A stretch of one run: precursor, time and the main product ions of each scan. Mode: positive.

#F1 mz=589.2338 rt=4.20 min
589.236 100
586.349 22
573.238 31
482.207 18
480.175 15
467.236 16
466.235 58
456.223 27
454.199 61
309.148 22
308.143 21
306.128 61
299.140 23
299.058 17
296.148 16
294.136 20
292.139 16
292.110 25
290.098 20
266.097 38
199.136 17
89.060 23

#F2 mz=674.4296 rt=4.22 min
674.438 46
672.414 6
671.349 7
668.877 8
639.404 6
507.278 7
403.753 6
400.260 11
385.134 6
297.178 9
295.695 9
293.196 7
243.150 7
229.141 13
224.130 6
221.140 7
214.117 7
200.140 15
199.133 100
198.152 8
178.115 6
133.086 14

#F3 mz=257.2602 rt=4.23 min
257.258 100
248.056 7
247.206 9
242.196 8
240.234 27
240.146 6
237.140 7
237.058 13
223.044 8
205.167 8
194.165 7
185.117 6
167.016 7
157.102 8
155.145 8
154.125 11
103.120 5
86.096 42
85.088 6

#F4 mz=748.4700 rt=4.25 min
748.465 78
746.441 11
745.418 11
559.781 11
553.675 15
542.739 11
447.239 16
318.205 10
317.197 14
274.175 20
273.163 21
245.193 12
245.150 16
240.133 12
230.146 17
229.145 100
211.126 16
185.120 11
183.079 11
168.107 27
163.111 11
87.041 10

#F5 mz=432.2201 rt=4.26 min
414.311 11
399.288 8
333.142 6
330.201 6
318.122 6
305.041 6
296.160 19
295.154 49
236.137 9
235.133 100
181.106 6
177.167 6
176.114 8
175.114 39
168.101 5
147.117 9
147.080 10
134.105 5
133.096 9
119.090 6
119.049 6
91.056 5

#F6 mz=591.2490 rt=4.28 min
589.292 29
467.212 24
466.209 69
465.228 13
456.219 29
441.229 36
440.223 100
421.238 14
408.229 12
398.171 14
362.155 28
303.173 13
301.153 22
299.129 15
299.055 15
292.154 25
250.102 36
180.101 17
177.111 19
133.087 19
124.040 15
89.059 15

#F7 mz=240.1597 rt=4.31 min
240.162 46
233.125 3
221.179 3
207.077 5
204.880 3
195.119 7
194.120 22
191.024 2
190.073 5
187.026 3
168.130 4
167.125 13
167.088 3
166.122 100
165.083 4
152.103 3
147.081 4
138.127 21
125.059 2
113.028 4
107.085 4
85.027 5

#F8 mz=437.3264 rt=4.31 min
437.330 100
419.313 49
403.232 18
402.315 17
401.300 61
384.291 30
383.300 32
379.174 19
365.279 46
319.154 20
312.105 31
267.176 18
239.186 25
237.148 17
231.174 23
213.164 32
208.060 37
143.112 22
121.102 24
119.089 33
94.072 19
79.054 23

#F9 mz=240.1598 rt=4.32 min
240.160 29
219.151 7
215.912 6
194.946 5
194.119 4
175.146 6
167.128 8
166.121 100
163.153 6
138.126 9
137.093 6
127.073 5
110.105 6
109.097 7
89.058 13

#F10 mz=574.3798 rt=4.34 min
574.383 65
572.359 2
572.238 2
571.350 3
558.348 5
557.358 20
555.229 8
503.344 2
455.240 3
305.182 3
293.190 3
290.133 2
275.179 2
188.138 3
187.135 3
178.118 4
144.110 9
144.080 2
143.106 100
141.101 2
133.086 11
89.059 3

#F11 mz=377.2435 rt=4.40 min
377.243 67
361.274 2
360.238 3
359.235 2
350.250 5
349.250 24
334.244 2
333.245 5
332.245 15
331.239 100
196.133 2
195.148 4
181.142 2
180.140 13
178.123 20
166.124 6
156.171 1
154.123 6
150.124 2
135.117 7
133.102 2
75.963 1

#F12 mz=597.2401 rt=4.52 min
597.235 100
595.346 17
595.234 12
594.339 6
579.342 11
504.223 8
488.188 6
471.259 8
470.258 9
399.182 7
345.176 8
331.180 7
306.193 7
303.181 7
291.171 6
250.106 13
183.116 6
181.104 6
180.104 24
178.085 6
133.082 10
89.060 7

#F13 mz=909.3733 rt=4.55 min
909.370 100
907.408 14
906.381 10
895.580 9
713.096 10
533.373 11
507.306 13
472.276 7
468.297 8
463.270 11
448.183 11
438.211 9
429.116 8
407.198 7
358.113 9
349.143 10
298.155 13
266.093 8
149.024 9
143.107 12
133.085 12
103.075 8

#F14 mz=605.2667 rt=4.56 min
605.269 100
603.340 5
603.250 8
466.203 18
441.231 20
440.225 65
440.122 5
422.224 7
380.162 6
362.154 9
311.183 6
306.124 7
303.138 5
292.147 8
276.120 5
276.081 7
267.193 6
250.098 16
177.111 7
155.099 6
133.088 10
89.056 5

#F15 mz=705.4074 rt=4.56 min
705.405 100
702.419 22
614.206 11
613.201 34
607.369 19
596.175 14
587.335 14
571.187 11
545.167 14
530.094 13
528.162 21
527.163 32
433.223 14
395.344 15
348.087 13
305.188 17
226.152 11
225.146 19
221.137 24
199.127 12
172.140 13
80.054 14

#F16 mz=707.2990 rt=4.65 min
707.295 29
705.411 16
704.442 9
704.346 9
598.247 38
576.251 30
575.259 67
467.220 16
466.202 25
442.235 12
441.229 39
440.223 100
292.150 15
287.147 11
285.858 9
276.114 13
276.080 9
257.167 10
250.105 22
221.096 10
177.116 12
133.089 9

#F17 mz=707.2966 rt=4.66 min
707.299 29
667.034 9
644.059 9
598.242 44
595.358 9
576.252 36
575.257 79
557.242 9
538.219 11
468.197 9
466.201 52
441.226 21
440.222 100
422.220 20
381.164 18
320.143 15
292.152 65
252.117 10
251.108 15
250.102 18
221.145 11
177.111 15

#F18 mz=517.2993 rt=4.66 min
517.306 100
515.295 18
479.341 16
464.304 13
463.303 14
461.370 14
415.143 11
408.211 12
401.341 12
321.194 12
268.096 13
213.147 15
180.102 15
177.112 26
155.101 12
150.106 13
149.135 15
147.086 15
145.103 14
129.069 13
121.072 13
107.086 11

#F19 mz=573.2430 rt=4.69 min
573.245 100
571.338 15
464.193 19
463.208 47
449.186 18
439.206 27
438.208 77
437.224 29
320.140 21
309.150 14
308.141 34
306.128 20
290.139 24
280.150 17
250.103 22
248.096 23
229.132 15
158.080 15
157.122 14
142.026 13
119.096 14
89.058 23

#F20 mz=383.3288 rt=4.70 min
383.326 12
381.309 18
381.187 100
366.314 15
365.314 97
363.302 19
350.960 7
348.289 41
323.184 8
323.146 12
321.168 35
280.156 7
231.212 11
200.199 7
175.104 10
161.131 17
159.115 8
151.081 7
139.116 8
112.028 7
93.071 15
81.069 7

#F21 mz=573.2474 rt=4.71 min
531.193 17
464.221 21
463.201 42
448.191 34
438.207 79
437.222 51
436.203 19
422.216 28
308.147 100
306.127 15
294.130 16
292.150 20
280.147 18
276.122 18
276.087 16
266.095 20
264.081 14
250.103 29
249.102 17
188.103 15
180.102 19
158.080 21

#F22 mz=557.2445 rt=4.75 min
557.248 98
555.234 16
450.198 6
449.199 18
448.190 52
423.215 38
422.214 100
381.166 8
380.168 27
362.155 10
318.165 6
302.094 8
293.150 7
292.149 37
290.136 8
277.119 18
276.120 49
276.085 11
251.109 12
250.103 45
248.088 9
203.086 7

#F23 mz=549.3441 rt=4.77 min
547.340 8
546.328 3
425.261 2
424.266 4
423.248 3
306.188 6
305.187 38
299.176 2
261.143 2
258.164 10
257.165 59
255.150 5
254.143 2
181.105 11
180.103 100
169.016 3
150.092 2
134.098 16
133.086 6
132.081 3
124.077 4
120.082 4

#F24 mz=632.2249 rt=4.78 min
632.224 89
630.444 44
630.367 42
629.406 34
629.354 41
558.664 35
543.726 34
519.149 34
467.220 70
466.200 100
449.196 38
441.228 81
440.216 46
422.221 37
380.166 96
315.178 39
250.099 62
241.181 52
226.192 34
225.189 68
157.101 33
133.085 70

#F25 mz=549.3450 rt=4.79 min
549.342 22
547.352 23
547.283 5
546.344 5
536.334 4
424.260 8
422.250 8
306.190 5
305.186 35
299.172 4
291.168 4
277.030 4
258.167 10
257.165 50
253.200 4
187.134 4
181.108 8
180.102 100
134.095 19
132.082 5
126.096 3
123.081 5

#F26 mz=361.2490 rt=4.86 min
361.248 100
359.184 1
343.241 2
314.055 1
270.245 3
252.264 1
225.192 1
216.813 1
210.143 1
209.136 13
208.134 78
190.123 1
180.139 6
171.138 1
167.128 6
167.077 1
166.123 34
147.116 1
138.128 4
137.093 2
126.093 2
107.093 1

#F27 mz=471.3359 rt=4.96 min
471.333 3
454.307 4
453.306 15
177.112 2
172.142 11
171.138 100
133.086 4
89.059 3

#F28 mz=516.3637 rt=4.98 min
516.366 1
514.358 23
498.337 4
497.332 18
303.216 1
177.112 3
172.142 10
171.138 100
133.085 4
89.060 4

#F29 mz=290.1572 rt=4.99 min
290.157 100
278.100 3
277.092 6
268.141 2
262.040 2
251.080 5
242.254 4
233.074 4
227.102 4
207.056 6
205.041 2
196.089 3
189.043 2
183.079 2
174.080 5
172.136 2
171.139 14
163.028 4
161.073 2
148.057 2
139.053 4
126.045 2

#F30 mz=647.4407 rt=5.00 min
647.441 18
631.417 1
630.414 5
629.410 14
507.277 2
303.218 2
215.164 1
177.113 3
172.141 12
171.138 100
133.086 6
89.059 6

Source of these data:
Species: Homo sapiens
Mass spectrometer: maXis impact HD
Study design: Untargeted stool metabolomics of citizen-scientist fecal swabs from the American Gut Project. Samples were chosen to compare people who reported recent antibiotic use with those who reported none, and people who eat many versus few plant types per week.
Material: stool (fecal swab)
Method: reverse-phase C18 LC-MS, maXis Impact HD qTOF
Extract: 90% ethanol-water
Dataset: American Gut Phase 1 - Metabolomics
Repository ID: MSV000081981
